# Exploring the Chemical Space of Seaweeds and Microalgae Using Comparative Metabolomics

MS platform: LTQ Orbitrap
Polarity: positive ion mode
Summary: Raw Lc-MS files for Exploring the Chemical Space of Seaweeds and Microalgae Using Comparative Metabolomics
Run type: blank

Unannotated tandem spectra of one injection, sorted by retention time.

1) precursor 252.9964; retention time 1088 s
major at m/z 98.9840 174.9917 176.9887.
minor at m/z 116.9945 175.9953 206.0229.

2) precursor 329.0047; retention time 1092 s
major at m/z 250.9999 252.9967.
moderate at m/z 98.9842 174.9919 176.9890.
minor at m/z 252.0033 273.8191.

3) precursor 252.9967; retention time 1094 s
major at m/z 98.9842 174.9920 176.9890.
minor at m/z 116.9947 175.9953 193.0025 206.0212.

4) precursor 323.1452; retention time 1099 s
major at m/z 195.1010 206.0244 273.8185.
moderate at m/z 89.8722 163.0749 195.0871 195.1212 195.1378 295.1143.
minor at m/z 161.9877 199.9865 202.2129 205.9388 253.1072 264.1041 265.8741 274.1330 284.0791.

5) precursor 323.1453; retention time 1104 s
major at m/z 195.1011 206.0314.
moderate at m/z 163.0750 195.0874 195.1221 195.1377 202.2116 284.0789.
minor at m/z 194.9747 199.9822 206.1171 253.1020 271.7377 272.2727 272.2838 272.3026 273.8190 295.1130.

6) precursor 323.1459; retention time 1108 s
major at m/z 295.1142.
moderate at m/z 195.0874 195.1011 206.0290 209.0779 273.8183 305.2108.
minor at m/z 89.8719 195.1221 195.1377 202.2119 206.1141 210.0859 251.1248 265.1055 284.0797 305.1744 323.1476.

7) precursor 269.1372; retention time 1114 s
major at m/z 241.1425.
moderate at m/z 206.0254.
minor at m/z 83.0491 89.8708 163.0749 181.1218 195.1010 202.2094 206.1109 209.1168 237.1112 253.0932.

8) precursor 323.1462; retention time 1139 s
major at m/z 195.1013 206.0273 273.8183 295.1144 305.2105.
moderate at m/z 195.0873 195.1377 209.0783 263.1264 265.1042 277.2154 305.1739.
minor at m/z 202.2113 235.1292 251.1255 264.1045 284.0792 305.1367.

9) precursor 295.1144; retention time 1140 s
major at m/z 195.1013 206.0247 273.8186.
moderate at m/z 161.9603 195.0872 195.1226 195.1376 199.9523 202.2119 253.0643 284.0783.
minor at m/z 89.8715 105.8795 205.9390 206.1100 238.7417 264.1029 283.7919.

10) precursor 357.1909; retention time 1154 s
major at m/z 265.1426 297.1688 329.1946.
minor at m/z 206.0242 237.1478 273.8186.

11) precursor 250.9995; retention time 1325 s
major at m/z 98.9840 174.9917.
moderate at m/z 206.0264.
minor at m/z 74.0756 83.0490 89.8706 116.9943 161.9746 175.0654 179.9329 180.9615 202.1074 202.2086 203.7938 205.9405 247.7637.

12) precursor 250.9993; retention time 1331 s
major at m/z 98.9840 174.9917.
moderate at m/z 206.0237.
minor at m/z 76.0507 83.0492 89.8722 93.0708 94.9911 95.9606 96.0039 103.9148 161.9683 170.0166 170.7942 193.0016 202.2121 205.9377 229.9956.

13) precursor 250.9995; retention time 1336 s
major at m/z 98.9841 174.9917.
moderate at m/z 206.0291.
minor at m/z 55.9688 81.9668 83.0489 89.8727 132.8990 148.1464 154.1498 157.0342 161.9674 161.9749 199.9690 202.2131 205.9435 206.1149 224.7753.

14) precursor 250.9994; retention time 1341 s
major at m/z 98.9840 174.9917.
moderate at m/z 206.0248.
minor at m/z 64.9727 69.0443 83.0490 83.9272 89.8708 108.0907 125.0150 129.0628 161.9408 161.9703 163.0583 201.0697 202.2092 205.9391 232.0585.

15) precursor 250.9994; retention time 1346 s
major at m/z 98.9840 174.9917.
moderate at m/z 206.0212.
minor at m/z 83.0490 89.8716 111.1278 122.0645 127.0324 149.8589 161.8209 162.1393 165.9537 174.0118 202.2105 205.9354 206.1069 221.8487 237.9521.

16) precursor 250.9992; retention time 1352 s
major at m/z 98.9840 174.9916.
moderate at m/z 206.0135.
minor at m/z 58.9075 67.9396 79.9545 83.0492 84.9808 88.9811 89.8711 92.9928 100.8791 205.9287 206.0991 213.1238 223.0920 229.8884 251.0014.

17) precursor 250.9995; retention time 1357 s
major at m/z 98.9840 174.9917.
moderate at m/z 206.0190.
minor at m/z 81.1118 83.0489 89.8699 97.8916 109.9419 112.8656 134.1284 161.9667 179.1915 199.9584 202.2072 203.9600 205.9335 205.9552.

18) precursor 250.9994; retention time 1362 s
major at m/z 98.9840 174.9917.
moderate at m/z 206.0182.
minor at m/z 83.0491 132.1167 138.0510 138.1370 161.9720 199.9647 202.2129 202.2222 205.9324 209.8735 214.7669 222.0448 223.1973 224.9620 237.2558.

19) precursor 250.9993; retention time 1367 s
major at m/z 98.9839 174.9916.
moderate at m/z 206.0165.
minor at m/z 83.0490 89.8733 110.8768 133.1074 133.8630 149.0544 157.8504 161.9758 166.8623 171.8622 199.9705 202.2146 205.9310 206.1032 247.7171.

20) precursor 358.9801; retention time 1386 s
major at m/z 229.9723.
moderate at m/z 116.0527 152.0126 206.0219 273.8182 283.0351 327.1579.
minor at m/z 89.8716 195.0872 195.1373 205.0752 206.1082 207.0914 230.9774 252.9877 277.1210 284.0782 295.2263.

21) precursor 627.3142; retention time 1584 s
major at m/z 206.0248 273.8195 391.2843 509.2360 599.2827 627.3133.
moderate at m/z 202.2194 210.0864 449.9075 513.2468 600.2862.
minor at m/z 199.9586 205.9386 218.9783 266.0259 281.2057 608.2998 610.7690.

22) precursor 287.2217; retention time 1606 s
major at m/z 199.1687 222.9681 224.9651.
moderate at m/z 111.1166 124.9995 160.9760 186.9916 188.9888 206.0208 273.8185.
minor at m/z 162.9726 195.0879 195.1012 195.1371 202.2156 223.9711 269.1370 284.0778.

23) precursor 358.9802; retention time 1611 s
major at m/z 229.9723.
moderate at m/z 116.0527 152.0127 172.1149 195.1008 195.1372 206.0226 273.8185 283.0356.
minor at m/z 195.0875 202.2205 205.9371 207.0911 244.0786 252.9885 264.1034 268.2978 313.2372.

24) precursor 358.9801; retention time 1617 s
major at m/z 229.9724.
moderate at m/z 116.0527 152.0129 172.1149 195.0870 195.1376 206.0220 207.0907 268.2991 273.8186 283.0354.
minor at m/z 88.0217 89.8751 161.9659 195.1012 202.2188 243.0720 252.9885.

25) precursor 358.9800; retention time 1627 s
major at m/z 229.9723.
moderate at m/z 116.0526 152.0128 172.1151 195.1373 206.0292 268.2995 273.8183 283.0347.
minor at m/z 89.8735 195.0869 195.1019 202.2152 207.0919 264.1039 271.9655 284.0787 299.1791.

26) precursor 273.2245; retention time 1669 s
major at m/z 219.1770.
moderate at m/z 201.1666 217.1617.

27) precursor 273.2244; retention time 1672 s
major at m/z 219.1769.
moderate at m/z 201.1665 217.1617.

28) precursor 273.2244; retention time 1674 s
major at m/z 219.1768.
moderate at m/z 201.1665 217.1617.

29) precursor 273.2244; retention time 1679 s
major at m/z 219.1770.
moderate at m/z 201.1666 217.1617.
minor at m/z 220.1805.

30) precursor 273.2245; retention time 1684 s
major at m/z 219.1770.
moderate at m/z 201.1666 217.1616 220.1805.
